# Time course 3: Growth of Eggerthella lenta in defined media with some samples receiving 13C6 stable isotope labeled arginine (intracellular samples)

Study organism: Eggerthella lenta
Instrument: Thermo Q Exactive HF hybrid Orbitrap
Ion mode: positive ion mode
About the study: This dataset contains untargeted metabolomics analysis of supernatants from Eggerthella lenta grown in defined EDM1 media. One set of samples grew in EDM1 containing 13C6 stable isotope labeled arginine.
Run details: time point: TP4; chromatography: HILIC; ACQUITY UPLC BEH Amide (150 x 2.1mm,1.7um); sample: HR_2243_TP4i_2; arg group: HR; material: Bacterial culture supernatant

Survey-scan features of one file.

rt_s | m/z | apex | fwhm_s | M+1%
147 | 102.0551 | 1.2e5 | 28 | -
147 | 198.1973 | 9.1e4 | 5 | -
147 | 99.0137 | 7.1e4 | 3 | -
147 | 223.0544 | 6.2e4 | 34 | -
147 | 270.3163 | 2.0e5 | 5 | 26
147 | 184.9895 | 1.1e5 | 3 | -
147 | 214.0409 | 5.9e4 | 6 | -
147 | 379.2492 | 5.9e4 | 5 | -
147 | 144.9626 | 5.1e4 | 9 | -
147 | 214.2126 | 4.9e4 | 3 | -
147 | 76.0700 | 4.5e4 | 9 | -
149 | 184.2062 | 1.1e5 | 10 | -
149 | 212.2015 | 6.8e4 | 6 | -
149 | 99.0134 | 6.8e4 | 8 | -
150 | 316.3213 | 2.4e5 | 5 | 16
150 | 285.2903 | 2.0e5 | 5 | 25
150 | 300.1040 | 5.3e4 | 7 | -
150 | 109.0226 | 4.6e4 | 6 | -
151 | 182.9770 | 1.7e5 | 63 | -
151 | 99.9689 | 5.6e4 | 6 | -
152 | 214.0706 | 3.3e5 | 10 | -
152 | 198.1769 | 2.9e5 | 7 | -
152 | 100.9321 | 2.5e5 | 22 | -
152 | 182.9694 | 6.6e4 | 20 | -
152 | 152.1072 | 6.0e4 | 21 | -
152 | 366.7983 | 5.2e4 | 27 | -
152 | 271.2747 | 1.7e5 | 10 | -
152 | 214.0545 | 6.6e4 | 5 | -
152 | 434.8221 | 4.8e4 | 7 | -
152 | 432.8228 | 4.4e4 | 16 | -
153 | 299.1006 | 6.6e4 | 9 | -
153 | 431.8242 | 5.3e4 | 13 | -
153 | 407.8236 | 4.6e4 | 10 | -
153 | 221.9939 | 4.4e4 | 29 | -
153 | 214.1122 | 2.3e5 | 15 | -
153 | 214.0604 | 7.5e4 | 3 | -
153 | 214.1224 | 5.7e4 | 4 | -
153 | 177.9801 | 4.4e4 | 14 | -
154 | 198.1960 | 9.6e4 | 6 | -
154 | 141.9286 | 6.2e4 | 13 | -
154 | 304.9024 | 5.7e4 | 5 | -
154 | 105.0700 | 4.8e4 | 7 | -
154 | 331.9171 | 4.6e4 | 12 | -
154 | 77.9989 | 4.5e4 | 16 | -
154 | 228.2684 | 1.6e5 | 6 | -
154 | 164.0742 | 1.4e5 | 5 | -
154 | 246.2428 | 1.2e5 | 10 | -
154 | 182.1540 | 8.7e4 | 14 | -
154 | 99.0138 | 6.4e4 | 8 | -
154 | 242.2849 | 5.7e4 | 5 | -
155 | 273.2983 | 1.5e5 | 5 | -
155 | 183.0013 | 6.9e4 | 34 | -
155 | 239.1495 | 6.6e4 | 55 | -
155 | 178.0355 | 5.0e4 | 26 | -
155 | 449.8146 | 4.7e4 | 20 | -
155 | 99.0918 | 4.7e4 | 16 | -
155 | 198.1769 | 2.6e5 | 6 | -
155 | 385.3792 | 2.5e5 | 3 | 29
155 | 196.1592 | 2.4e5 | 35 | -
155 | 141.9523 | 2.2e5 | 28 | -
155 | 141.9667 | 1.3e5 | 3 | -
155 | 302.2886 | 9.5e4 | 16 | -
155 | 144.9758 | 8.7e4 | 24 | -
155 | 141.9688 | 6.9e4 | 4 | -
155 | 184.1337 | 5.9e4 | 17 | -
155 | 214.1803 | 4.6e4 | 14 | -
156 | 214.0629 | 8.5e4 | 5 | -
157 | 214.2040 | 5.1e4 | 10 | -
157 | 182.9682 | 4.8e4 | 2 | -
157 | 404.8168 | 4.6e4 | 5 | -
157 | 401.2617 | 4.5e4 | 7 | -
158 | 141.9278 | 7.3e4 | 5 | -
158 | 313.1436 | 4.8e4 | 15 | -
158 | 121.0650 | 4.5e4 | 12 | -
158 | 87.0918 | 6.4e5 | 24 | -
158 | 301.2853 | 4.9e5 | 15 | -
158 | 126.0915 | 1.6e5 | 12 | -
158 | 96.9611 | 1.2e5 | 41 | -
158 | 197.1684 | 8.8e4 | 9 | -
158 | 214.1226 | 8.6e4 | 16 | -
158 | 167.1182 | 5.3e4 | 8 | -
159 | 144.9888 | 1.0e5 | 19 | -
159 | 182.9691 | 6.6e4 | 13 | -
159 | 247.1080 | 6.0e4 | 6 | -
159 | 140.9667 | 5.0e4 | 6 | -
159 | 348.3111 | 1.1e5 | 5 | -
160 | 196.1878 | 6.6e4 | 10 | -
161 | 214.0503 | 9.0e4 | 4 | -
161 | 416.3375 | 6.4e4 | 5 | -
161 | 99.0135 | 5.5e4 | 4 | -
161 | 155.9856 | 5.0e4 | 5 | -
161 | 158.9692 | 4.9e4 | 5 | -
161 | 210.1849 | 4.8e4 | 33 | -
161 | 343.2121 | 4.4e4 | 14 | -
161 | 214.9775 | 8.2e4 | 9 | -
161 | 196.2205 | 7.6e4 | 33 | -
161 | 327.3372 | 6.0e4 | 5 | -
161 | 191.9627 | 5.0e4 | 6 | -
161 | 538.7600 | 4.7e4 | 4 | -
162 | 116.9747 | 9.5e4 | 5 | -
